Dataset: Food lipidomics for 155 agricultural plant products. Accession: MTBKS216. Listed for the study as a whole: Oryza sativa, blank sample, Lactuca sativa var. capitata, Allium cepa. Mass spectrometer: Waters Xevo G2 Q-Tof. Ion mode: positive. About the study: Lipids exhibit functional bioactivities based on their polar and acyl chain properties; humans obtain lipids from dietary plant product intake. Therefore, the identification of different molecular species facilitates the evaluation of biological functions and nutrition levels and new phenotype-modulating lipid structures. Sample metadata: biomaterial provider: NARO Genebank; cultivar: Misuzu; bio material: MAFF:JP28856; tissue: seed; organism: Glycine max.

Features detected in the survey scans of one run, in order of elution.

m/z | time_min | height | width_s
225.113 | 1.30 | 8.6e2 | 4
239.163 | 1.30 | 6.9e2 | 9
181.084 | 1.30 | 6.2e2 | 5
199.165 | 1.30 | 7.2e2 | 2
237.149 | 1.30 | 6.6e2 | 2
215.124 | 1.30 | 5.9e2 | 2
253.143 | 1.31 | 9.8e2 | 9
268.167 | 1.31 | 7.8e2 | 2
218.141 | 1.31 | 7.5e2 | 2
268.180 | 1.31 | 6.9e2 | 4
251.125 | 1.31 | 6.7e2 | 5
244.158 | 1.31 | 6.4e2 | 2
253.184 | 1.32 | 9.3e2 | 4
129.101 | 1.32 | 8.2e2 | 5
169.123 | 1.32 | 7.4e2 | 4
185.118 | 1.33 | 1.6e3 | 9
211.097 | 1.33 | 8.6e2 | 4
285.161 | 1.33 | 8.3e2 | 3
115.076 | 1.33 | 7.0e2 | 6
182.186 | 1.33 | 6.1e2 | 4
302.197 | 1.33 | 5.7e2 | 6
259.186 | 1.33 | 2.2e3 | 3
281.249 | 1.33 | 5.6e2 | 4
111.081 | 1.35 | 6.1e2 | 4
280.169 | 1.35 | 1.2e3 | 3
195.140 | 1.35 | 8.6e2 | 5
274.165 | 1.35 | 8.6e2 | 4
271.157 | 1.35 | 7.4e2 | 6
246.171 | 1.35 | 6.6e2 | 3
209.081 | 1.35 | 5.8e2 | 6
165.091 | 1.35 | 5.7e2 | 5
157.086 | 1.36 | 1.6e3 | 13
229.144 | 1.36 | 1.5e3 | 11
288.179 | 1.36 | 1.3e3 | 7
271.187 | 1.36 | 7.2e2 | 2
217.107 | 1.36 | 6.9e2 | 3
243.125 | 1.36 | 6.6e2 | 5
130.159 | 1.36 | 6.1e2 | 4
229.106 | 1.36 | 5.7e2 | 4
311.294 | 1.36 | 1.5e3 | 5
246.175 | 1.36 | 1.2e3 | 5
241.141 | 1.36 | 8.2e2 | 2
255.122 | 1.36 | 7.7e2 | 5
223.163 | 1.36 | 6.6e2 | 2
237.184 | 1.36 | 6.1e2 | 4
117.092 | 1.36 | 5.7e2 | 2
215.166 | 1.36 | 5.7e2 | 1
301.139 | 1.36 | 5.7e2 | 2
316.320 | 1.36 | 5.6e2 | 3
139.051 | 1.36 | 1.1e3 | 5
137.094 | 1.36 | 7.0e2 | 2
129.091 | 1.36 | 6.0e2 | 1
209.117 | 1.37 | 1.7e3 | 3
171.102 | 1.37 | 1.2e3 | 8
302.180 | 1.37 | 1.0e3 | 1
265.218 | 1.37 | 6.8e2 | 2
209.154 | 1.37 | 6.8e2 | 2
239.199 | 1.37 | 5.7e2 | 5
197.117 | 1.38 | 1.0e3 | 8
285.173 | 1.38 | 6.1e2 | 5
183.138 | 1.38 | 6.0e2 | 6
255.196 | 1.38 | 5.7e2 | 3
267.154 | 1.38 | 1.2e3 | 2
171.100 | 1.38 | 1.1e3 | 3
119.087 | 1.38 | 6.5e2 | 3
229.131 | 1.38 | 6.4e2 | 5
171.134 | 1.38 | 5.8e2 | 1
520.335 | 1.39 | 1.0e3 | 2
213.151 | 1.39 | 1.0e3 | 5
111.079 | 1.39 | 7.4e2 | 2
209.075 | 1.39 | 7.1e2 | 2
276.146 | 1.39 | 6.3e2 | 6
195.122 | 1.39 | 5.9e2 | 4
211.095 | 1.39 | 9.6e2 | 2
255.232 | 1.39 | 8.9e2 | 3
185.082 | 1.39 | 6.8e2 | 8
253.178 | 1.39 | 6.3e2 | 6
201.112 | 1.40 | 8.9e2 | 9
297.246 | 1.40 | 5.6e2 | 2
213.112 | 1.40 | 1.4e3 | 17
269.175 | 1.40 | 9.1e2 | 2
193.122 | 1.40 | 8.5e2 | 4
223.172 | 1.40 | 7.3e2 | 1
274.170 | 1.40 | 6.1e2 | 2
245.141 | 1.41 | 8.7e2 | 5
223.131 | 1.41 | 6.3e2 | 10
309.166 | 1.41 | 5.9e2 | 1
228.192 | 1.41 | 1.3e3 | 2
237.150 | 1.41 | 7.2e2 | 2
255.158 | 1.42 | 1.2e3 | 8
251.187 | 1.42 | 1.1e3 | 4
274.167 | 1.42 | 8.5e2 | 9
187.094 | 1.42 | 8.5e2 | 5
205.123 | 1.42 | 8.3e2 | 1
111.084 | 1.42 | 7.6e2 | 6
181.122 | 1.42 | 6.6e2 | 8
246.166 | 1.42 | 1.2e3 | 3
204.123 | 1.42 | 7.6e2 | 1
225.116 | 1.42 | 7.0e2 | 2
262.168 | 1.43 | 7.7e2 | 2
